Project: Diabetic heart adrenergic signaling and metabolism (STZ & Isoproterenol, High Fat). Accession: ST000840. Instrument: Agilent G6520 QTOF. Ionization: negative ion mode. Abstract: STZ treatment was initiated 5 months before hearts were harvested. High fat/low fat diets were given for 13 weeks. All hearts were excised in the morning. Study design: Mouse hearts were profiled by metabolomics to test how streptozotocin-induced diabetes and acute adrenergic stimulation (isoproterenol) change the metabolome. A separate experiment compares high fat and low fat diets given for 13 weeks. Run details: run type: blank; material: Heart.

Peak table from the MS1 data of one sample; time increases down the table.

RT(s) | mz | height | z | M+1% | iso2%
268 | 291.094 | 5.5e2 | - | - | -
269 | 407.158 | 8.7e2 | - | - | -
269 | 336.896 | 6.3e2 | - | - | -
269 | 326.038 | 5.3e2 | - | - | -
270 | 369.243 | 1.0e3 | - | - | -
270 | 261.057 | 8.0e2 | - | - | -
270 | 380.978 | 5.2e2 | - | - | -
271 | 256.135 | 8.5e2 | - | - | -
272 | 128.036 | 1.2e3 | - | - | -
272 | 422.232 | 9.2e2 | - | - | -
272 | 233.004 | 7.7e2 | - | - | -
272 | 702.519 | 6.0e2 | - | - | -
272 | 1016.000 | 5.1e2 | - | - | -
274 | 831.279 | 6.5e2 | - | - | -
275 | 342.159 | 7.7e2 | - | - | -
275 | 520.114 | 5.9e2 | - | - | -
276 | 327.031 | 9.8e2 | - | - | -
276 | 711.935 | 7.9e2 | - | - | -
277 | 214.189 | 7.8e2 | - | - | -
277 | 329.285 | 5.9e2 | - | - | -
278 | 116.928 | 9.0e2 | - | - | -
278 | 479.179 | 5.2e2 | - | - | -
279 | 996.009 | 5.4e2 | - | - | -
280 | 430.979 | 5.7e2 | - | - | -
281 | 297.049 | 1.2e3 | - | - | -
281 | 177.040 | 8.8e2 | - | - | -
281 | 372.070 | 7.6e2 | - | - | -
281 | 422.226 | 7.3e2 | - | - | -
281 | 330.975 | 6.1e2 | - | - | -
281 | 301.218 | 5.8e2 | - | - | -
281 | 380.975 | 5.7e2 | - | - | -
282 | 274.054 | 7.5e2 | - | - | -
282 | 230.984 | 5.6e2 | - | - | -
283 | 171.138 | 7.3e2 | - | - | -
283 | 710.948 | 5.3e2 | - | - | -
284 | 260.920 | 6.8e2 | - | - | -
286 | 146.028 | 1.3e3 | - | - | -
286 | 444.136 | 6.0e2 | - | - | -
289 | 233.046 | 9.8e2 | - | - | -
289 | 275.107 | 8.9e2 | - | - | -
